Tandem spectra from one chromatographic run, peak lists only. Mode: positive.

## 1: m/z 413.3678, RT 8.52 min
Product m/z,Relative intensity
99.0441,2115
107.0666,2014
111.1172,1912
113.0879,2321
119.0806,2083
134.1075,1877
159.0965,2150
159.1251,1843
160.0787,3276
161.1314,3311
171.1121,3789
173.1295,2115
177.1080,1843
189.1311,1672
199.1605,3618
211.1496,3345
213.1640,2218
225.1679,1877
241.1484,2083
252.1521,1946
297.2516,1809
329.2329,1672
395.3644,4880
397.3214,3071
397.3584,2491
411.3392,4265
411.3682,2423
413.3658,10000

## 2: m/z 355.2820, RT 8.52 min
Product m/z,Relative intensity
183.0968,8573
280.2205,6427
311.2445,10000
316.1089,6607
353.1478,3571
353.3127,6786

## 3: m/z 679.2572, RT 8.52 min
Product m/z,Relative intensity
117.0621,362
173.0271,549
185.1336,468
195.0767,418
201.1616,505
226.9426,381
240.2355,387
243.1111,393
261.0898,399
280.1082,574
283.2033,418
306.2976,393
325.1723,443
336.9811,543
337.1033,5205
338.1120,1478
365.1357,10000
366.1030,624
366.1431,3188
367.1337,755
426.2619,406
429.3701,468
663.4465,568
676.4399,767
676.4988,1260
677.3203,767
677.3954,1510
677.4798,4380

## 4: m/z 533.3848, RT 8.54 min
Product m/z,Relative intensity
95.0719,2450
123.0797,2372
123.1148,1937
147.1178,1700
193.0973,2173
201.1584,2569
205.1590,2173
226.1494,2135
242.1804,1897
263.1321,2094
277.2006,1620
282.2355,1778
291.1686,2609
292.1662,1818
341.2689,1857
345.2786,1778
363.9030,1660
370.3347,1976
377.2303,2647
391.2950,1778
407.3152,2253
411.3721,2766
415.3007,2213
487.4664,2806
516.4081,1857
531.1438,2884
531.1995,1660
531.3657,10000

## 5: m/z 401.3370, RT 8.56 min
Product m/z,Relative intensity
109.1094,337
125.1009,1012
161.0787,1031
163.1490,1131
185.0997,992
185.1144,1904
191.1776,1052
199.1249,1528
211.1266,952
228.1617,893
231.1213,1031
245.2027,853
274.2675,1528
275.2806,655
299.1564,674
357.2682,1052
383.3399,1310
384.3163,1370
385.3150,992
399.2746,2380
399.3126,10000
401.3341,5537

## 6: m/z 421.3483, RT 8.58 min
Product m/z,Relative intensity
93.0701,2883
100.0771,3828
107.0191,3018
108.0889,2433
111.1120,2252
113.0732,2927
121.0527,2703
147.1024,2252
178.1766,3064
179.1777,2883
180.9862,2747
187.0247,2612
189.1657,2252
191.1820,2568
199.0003,2117
203.1354,2297
217.1624,4548
243.1815,2252
257.2217,2659
278.2807,3064
283.2421,2793
285.2564,2072
327.2797,3828
347.2723,2252
366.1469,2162
375.3756,2343
403.3841,2207
421.3529,10000

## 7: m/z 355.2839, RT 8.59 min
Product m/z,Relative intensity
105.0341,1556
109.1049,1082
135.1207,1214
186.1212,739
195.1982,1688
231.1495,1161
254.2385,2058
291.1097,844
307.2982,1029
311.2311,976
335.2381,1372
337.2680,449
352.9682,844
353.2124,1504
353.2859,1583
355.2847,10000

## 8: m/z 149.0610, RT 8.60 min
Product m/z,Relative intensity
105.0241,2800
149.0620,10000

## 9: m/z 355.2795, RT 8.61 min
Product m/z,Relative intensity
267.2233,757
353.3292,476
355.2830,10000

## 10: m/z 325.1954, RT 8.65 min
Product m/z,Relative intensity
125.1323,8680
158.1473,9811
190.1275,4717
197.0017,10000
213.0750,9057
285.0068,4340
322.9662,4152

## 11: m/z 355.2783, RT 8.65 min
Product m/z,Relative intensity
99.0847,955
163.0615,998
230.0743,998
285.2944,737
288.1161,542
353.3439,998
355.2796,10000

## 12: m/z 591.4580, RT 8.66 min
Product m/z,Relative intensity
85.0700,1282
91.0468,1120
95.0878,661
113.1258,850
155.1444,810
168.0768,702
183.1294,837
186.1567,1080
193.0889,1039
219.1591,985
276.2443,823
291.0288,864
293.1930,702
295.2335,675
297.2458,931
309.1584,702
310.2993,729
319.1964,769
323.1454,702
333.2015,729
413.3882,1012
443.3516,702
467.3628,675
588.5304,1565
589.3887,5181
589.4396,4468
589.5123,688
591.4557,10000

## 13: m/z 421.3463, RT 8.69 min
Product m/z,Relative intensity
101.0654,957
134.9895,861
135.1167,2520
137.1112,989
139.0763,973
145.1061,861
149.0198,845
159.1113,1069
161.1345,2233
163.0578,1244
163.1518,973
171.1172,1722
172.1255,893
173.1294,1228
175.1429,1802
184.1117,1021
191.1816,1467
203.1742,1069
217.1581,10000
218.1626,3589
237.0514,1388
239.1617,829
243.1714,861
267.2087,1005
311.2434,1323
337.0717,1037
337.2533,1388
421.3403,8086

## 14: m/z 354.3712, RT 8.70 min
Product m/z,Relative intensity
93.0751,4849
114.1337,4849
166.1760,2078
227.1695,6236
244.8446,2870
245.1929,1287
284.2775,10000
285.2923,5740
297.2234,7126
335.3374,3563
335.8396,3761
337.2159,4059
338.3354,5445

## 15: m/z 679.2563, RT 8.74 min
Product m/z,Relative intensity
178.1180,381
185.1395,396
245.1316,366
253.1492,481
322.1806,366
337.0282,746
337.1076,3704
338.1028,1227
365.1355,10000
366.0910,526
366.1372,1798
367.1449,626
383.1394,521
395.3320,371
397.2468,426
439.1822,396
495.2634,656
551.3340,932
552.3148,421
607.3954,1177
608.3929,516
643.4243,361
663.4591,1714
664.4064,496
664.4529,546
676.4750,521
676.5195,801
677.4719,1237

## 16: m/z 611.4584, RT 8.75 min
Product m/z,Relative intensity
121.1045,826
125.0946,947
163.1490,880
170.1121,773
189.1234,693
191.1722,707
205.1922,707
208.0838,894
227.1881,853
268.2091,707
273.2338,760
277.2142,826
280.2111,814
284.1288,707
301.2151,987
313.2578,1373
325.1170,707
329.2329,800
371.2468,987
423.2962,1120
423.3594,10000
424.3660,4253
449.3430,1254
608.4559,733
608.4884,787
609.4163,1466
609.4940,933
611.4612,1373

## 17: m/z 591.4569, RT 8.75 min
Product m/z,Relative intensity
123.1187,1440
152.1178,1499
159.1023,1006
163.1092,986
164.0762,986
195.0943,2012
197.1572,966
235.0904,1460
249.1091,1046
252.2767,986
295.1931,1046
297.2091,1775
310.3074,1361
311.2663,1223
313.2564,1025
321.2309,1006
333.1849,986
335.2405,1440
337.2721,1499
338.2796,947
375.2493,1164
429.3257,1243
503.3223,1164
588.5234,1183
589.3378,1025
589.4504,4221
589.4952,1025
591.4575,10000

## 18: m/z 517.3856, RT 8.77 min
Product m/z,Relative intensity
82.0218,356
124.0883,616
158.1070,332
195.1505,624
200.1533,435
201.8249,253
233.0436,435
233.1131,7798
234.1190,1232
235.1258,2725
236.1358,371
258.0529,427
261.1447,292
279.2255,237
304.2492,419
325.1980,292
374.1674,300
400.2985,395
450.3042,482
476.3832,292
500.4488,269
501.4843,284
514.4600,419
515.3239,340
515.3728,766
515.4150,687
517.3885,10000

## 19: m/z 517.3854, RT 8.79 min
Product m/z,Relative intensity
163.0803,536
181.1271,566
189.0790,494
195.1149,875
196.1447,412
204.1314,587
213.1407,340
215.1646,350
229.1586,350
232.9953,402
233.1135,10000
234.1181,1483
235.0785,536
235.1243,1215
236.1483,453
274.1397,443
278.1682,505
301.2248,638
327.2248,494
327.2550,484
360.2460,371
437.9740,350
456.3214,412
470.4227,484
480.4287,464
481.4008,505
515.3778,742
517.3898,7446

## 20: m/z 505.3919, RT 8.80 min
Product m/z,Relative intensity
93.0697,6667
153.1265,7331
161.1042,9198
165.1096,6930
167.1080,1732
207.1628,10000
213.1488,4665
249.2179,8001
261.2274,2267
287.2231,8534
297.2750,5201
334.2787,6134
336.2320,3600
343.2263,3200
344.7250,1732
448.3203,4267
449.3182,5999
450.3582,5066
462.2600,4267
485.3635,4533
486.4070,4533
503.3806,7469
503.4525,5733

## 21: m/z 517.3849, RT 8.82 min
Product m/z,Relative intensity
118.0519,1312
171.1424,1229
196.1354,894
211.1228,1061
226.1634,1425
233.0847,1396
233.1125,3630
233.1459,950
235.1245,2793
254.0382,1425
262.1209,1257
267.1615,1815
280.0969,1118
302.1628,978
309.1016,1481
311.2649,1033
312.1685,922
319.2606,1061
326.3192,810
371.2279,922
384.1478,1006
418.2135,1145
480.4009,866
503.4128,670
515.3451,1118
515.3808,894
515.4130,950
517.3844,10000

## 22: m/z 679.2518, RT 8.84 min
Product m/z,Relative intensity
155.0823,507
189.1194,446
277.2278,419
279.1443,426
316.1940,480
337.0158,480
337.1080,3884
338.1072,1014
365.0712,649
365.1387,10000
365.2035,419
366.1432,2832
367.1442,466
381.2396,453
389.2103,446
478.3506,757
621.5107,453
663.4654,642
664.4017,446
664.4617,460
675.4788,642
675.5176,635
676.4999,878
677.3378,453
677.4664,1061
677.4990,973
677.5374,959
677.5730,439

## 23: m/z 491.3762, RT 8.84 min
Product m/z,Relative intensity
95.0888,7092
127.1085,5188
149.0434,6077
193.1560,4684
203.1323,4051
211.1389,7092
213.1416,6459
214.1252,6077
262.2144,6077
265.1780,5570
267.2528,5821
275.1685,6459
297.2900,5063
323.3003,6077
331.2568,4051
333.2972,4937
347.2515,10000
361.2352,7217
411.3727,4812
412.3607,5821
423.2643,5445
429.3560,3797
451.4868,7343
459.2405,4937
467.3487,6459
488.3543,2659
489.3424,9242
489.4413,2659

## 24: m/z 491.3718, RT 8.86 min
Product m/z,Relative intensity
159.1163,475
172.1095,1240
180.9742,1108
183.9888,554
213.1423,2428
215.1874,1055
311.2527,1556
321.8673,396
323.3006,1794
326.1888,844
337.1235,343
337.2721,554
352.1632,1293
429.3818,2454
446.2788,1161
449.3553,1082
467.7457,475
476.3884,897
477.3891,528
486.7652,580
489.3810,554
489.4464,871
491.3714,10000

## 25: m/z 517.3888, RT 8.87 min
Product m/z,Relative intensity
159.0840,528
183.1419,482
213.1472,425
232.1221,517
233.1228,367
234.1323,517
235.1276,2009
237.2161,505
261.1136,540
274.2097,356
330.3229,700
337.2152,597
355.2315,230
377.2479,609
384.2698,505
398.3514,436
417.3333,356
461.3749,494
509.8798,356
511.3396,253
514.3765,482
515.3144,517
515.3765,884
517.3926,10000

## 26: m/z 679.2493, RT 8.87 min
Product m/z,Relative intensity
151.1179,319
154.0912,314
173.1401,300
197.8116,300
199.1244,346
233.1732,305
335.1883,577
337.1047,4175
338.0841,402
338.1087,956
363.2970,309
365.1375,10000
366.1394,1958
367.1420,485
663.4573,397
676.5408,633
677.5218,448

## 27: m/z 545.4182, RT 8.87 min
Product m/z,Relative intensity
107.0863,525
123.0877,504
167.1085,472
178.0189,409
188.0907,661
197.1107,693
203.1504,420
228.1004,535
261.0945,913
261.1465,6694
262.1542,934
263.1284,661
276.1489,388
306.2763,724
323.2354,525
337.1015,1176
339.3381,462
358.3079,546
402.2466,556
423.2242,630
431.3024,409
437.3664,388
511.4292,525
526.4243,399
542.3638,651
542.6631,525
543.4045,1144
545.4116,10000

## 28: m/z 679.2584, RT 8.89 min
Product m/z,Relative intensity
175.1231,308
199.1678,312
337.1057,4177
338.1100,664
365.0268,545
365.1346,10000
366.0903,360
366.1432,1539
399.2581,412
676.5233,742
677.4308,490
677.5104,812

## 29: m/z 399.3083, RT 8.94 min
Product m/z,Relative intensity
106.0667,1437
137.1316,1741
149.0902,2045
161.1209,1188
171.0881,1271
189.0898,1022
205.1747,608
247.2119,1437
250.2254,1906
280.2383,1160
320.0778,552
323.2071,1409
340.3470,939
347.1571,1409
369.3660,1354
379.3138,1713
380.3155,1077
381.4062,442
382.3609,2126
383.7608,497
396.3680,1022
397.2354,939
397.2877,912
397.3190,2238
397.3559,3535
397.3850,1299
397.7212,967
399.3105,10000

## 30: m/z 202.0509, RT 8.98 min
Product m/z,Relative intensity
121.1030,10000
175.0661,7856

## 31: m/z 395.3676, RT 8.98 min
Product m/z,Relative intensity
111.1113,1105
119.0922,1479
125.1318,986
133.0953,1953
135.1045,908
143.0882,1105
147.1227,1617
157.1049,1578
159.1178,1361
185.1349,1262
187.1465,1046
195.1248,1282
216.1357,1105
229.1754,986
241.1777,1420
247.2390,1322
255.1645,927
268.1882,1835
275.2807,1006
289.2879,1223
290.2607,1223
315.3055,1716
341.3106,1301
379.2549,1006
393.2054,1538
393.3039,2622
393.3556,2130
395.3643,10000

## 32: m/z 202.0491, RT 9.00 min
Product m/z,Relative intensity
201.1825,212
201.9875,930
202.0472,10000
202.1178,848

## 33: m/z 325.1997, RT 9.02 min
Product m/z,Relative intensity
125.0952,2318
169.1290,1523
199.9187,2218
257.0992,1060
266.1195,1622
267.1218,1655
325.2045,10000

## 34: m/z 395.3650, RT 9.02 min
Product m/z,Relative intensity
81.0763,779
93.0708,1119
110.1049,850
133.1010,1133
137.1335,991
145.1046,1615
151.0906,807
173.1381,920
178.1724,1006
183.0761,765
185.1240,949
186.1253,765
187.1210,892
188.1030,1034
204.1546,836
206.1950,779
207.1692,836
216.1442,864
228.1724,920
231.0169,906
241.2136,1034
268.1952,836
297.2578,807
315.3025,949
339.3020,765
377.2945,822
393.3134,1699
395.3681,10000

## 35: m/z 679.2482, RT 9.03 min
Product m/z,Relative intensity
101.0793,448
159.1053,341
165.0912,331
210.0573,331
233.0805,384
239.1329,336
242.1629,347
243.1057,331
264.1599,341
293.0829,331
313.2737,453
337.1049,5728
338.0711,368
338.1072,966
365.0316,411
365.1378,10000
366.1427,2123
367.1382,421
421.2449,373
493.3324,421
507.3817,336
520.2791,363
609.4310,341
675.5355,496
676.3914,485
676.5117,773
676.5564,624
677.5178,1873

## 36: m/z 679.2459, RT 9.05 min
Product m/z,Relative intensity
243.0903,337
337.1056,5830
338.1096,1012
365.1323,10000
366.1446,2107
367.1300,318
379.2471,371
661.5026,311
675.5272,538
676.4860,1031
677.3710,334
677.5034,1182

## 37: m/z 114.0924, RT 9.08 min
Product m/z,Relative intensity
114.0516,1372
114.0942,10000

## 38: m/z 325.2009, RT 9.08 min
Product m/z,Relative intensity
249.1202,612
251.1279,927
311.1766,892
323.1515,909
323.2997,2866
325.1993,10000

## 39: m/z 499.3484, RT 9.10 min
Product m/z,Relative intensity
133.1015,657
166.0769,323
169.1237,454
171.1093,609
179.0622,609
180.9959,585
190.1564,215
199.1455,956
215.0854,406
216.1092,275
217.1064,526
243.1068,621
246.1969,394
258.2134,478
261.1245,215
280.2441,502
281.2433,478
282.0973,621
289.1975,323
335.1607,394
429.3823,406
459.3309,454
496.3931,430
497.1761,526
497.2685,562
497.3074,263
497.3957,1266
499.3451,10000

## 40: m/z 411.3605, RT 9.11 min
Product m/z,Relative intensity
95.0772,787
97.1044,1770
99.0817,1099
159.1210,1147
177.1365,787
187.1486,459
193.1725,295
199.1629,951
221.2309,885
223.1562,1099
231.1632,1115
239.1770,180
273.2494,656
283.2360,640
301.2661,640
312.2389,459
317.2951,754
349.0575,459
371.3029,705
377.3272,541
393.3209,459
394.3206,1082
395.2585,492
396.3643,623
409.0534,508
409.2654,1558
409.3423,2147
411.3606,10000

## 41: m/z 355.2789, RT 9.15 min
Product m/z,Relative intensity
125.1328,1317
131.0795,1737
183.1151,1857
241.1717,2426
265.1559,2006
311.3035,1018
355.2770,10000

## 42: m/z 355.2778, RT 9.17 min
Product m/z,Relative intensity
109.0962,1252
116.0981,1111
215.1085,1031
269.1902,647
279.1747,1031
312.2714,505
337.2479,707
353.2514,747
355.2770,10000

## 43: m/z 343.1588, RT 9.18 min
Product m/z,Relative intensity
105.0226,1109
105.0368,1362
163.0346,817
163.0752,10000
164.0813,1498
205.1942,467
215.0962,973
283.2554,759
341.2953,914

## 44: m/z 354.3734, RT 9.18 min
Product m/z,Relative intensity
122.0029,701
160.1806,145
186.0391,609
208.2301,701
352.3521,635
354.3751,10000

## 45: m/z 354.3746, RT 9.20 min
Product m/z,Relative intensity
102.0922,1183
336.3147,906
352.3506,425
354.3714,10000

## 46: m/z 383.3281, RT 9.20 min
Product m/z,Relative intensity
97.0631,1043
135.0404,728
143.0849,847
163.1517,709
171.1135,1221
176.1197,906
178.1578,709
193.1880,807
229.1839,827
240.1779,670
247.2412,4094
249.2444,1004
314.3242,670
338.3110,1359
347.3613,709
380.9890,492
381.1353,906
381.2180,1279
381.3230,1201
381.3535,1161
381.3968,807
383.3300,10000

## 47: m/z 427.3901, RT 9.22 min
Product m/z,Relative intensity
95.0795,2278
109.1035,5376
119.0929,1921
121.0918,3486
123.0754,2242
133.1057,2776
136.1286,2170
137.1248,2242
161.1248,3381
163.1011,2456
163.1205,2064
163.1646,2313
181.9877,2491
187.1261,2812
189.1626,2349
191.1035,2668
199.1834,1993
205.1614,4128
205.1824,3560
207.2067,2776
213.1875,2029
217.1601,2668
217.1896,2419
261.2444,2313
302.1533,1993
409.3846,2100
425.3651,3843
427.3869,10000

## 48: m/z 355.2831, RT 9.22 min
Product m/z,Relative intensity
177.1691,1160
218.9942,1266
223.0635,1688
230.1520,1002
293.2689,527
321.3019,1424
352.0279,554
355.2794,10000

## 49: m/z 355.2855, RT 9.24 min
Product m/z,Relative intensity
152.0740,289
205.1929,746
238.1083,822
278.0928,167
278.2180,731
335.1361,700
355.2808,10000

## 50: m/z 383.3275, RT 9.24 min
Product m/z,Relative intensity
100.9890,414
111.1119,533
126.8377,184
152.0553,478
160.0920,395
187.0459,331
233.2300,441
248.2410,561
256.1988,322
257.2216,349
284.2147,414
313.1079,478
338.3208,588
339.3073,340
340.2921,487
345.2640,147
368.2956,441
381.1398,515
383.3319,10000

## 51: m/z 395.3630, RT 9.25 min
Product m/z,Relative intensity
93.0677,909
125.1388,1023
130.0817,1628
133.1064,1692
147.1157,871
159.1200,695
161.1207,682
162.0367,846
171.1087,846
173.1417,2096
187.1121,808
200.1476,720
213.1631,1276
215.1624,707
227.1914,669
233.2317,833
235.2452,657
249.2697,909
253.1984,695
275.2433,1174
283.2297,833
298.2570,707
311.2800,1010
314.2872,859
377.2315,922
378.2999,1136
380.3723,682
395.3610,10000

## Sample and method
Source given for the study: environmental samples
MS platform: maXis
Study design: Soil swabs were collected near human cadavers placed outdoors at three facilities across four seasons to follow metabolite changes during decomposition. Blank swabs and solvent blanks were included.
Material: soil swab near human cadaver
Setting: semi-arid steppe facility
Method: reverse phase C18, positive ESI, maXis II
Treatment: cadaver decomposition
Dataset: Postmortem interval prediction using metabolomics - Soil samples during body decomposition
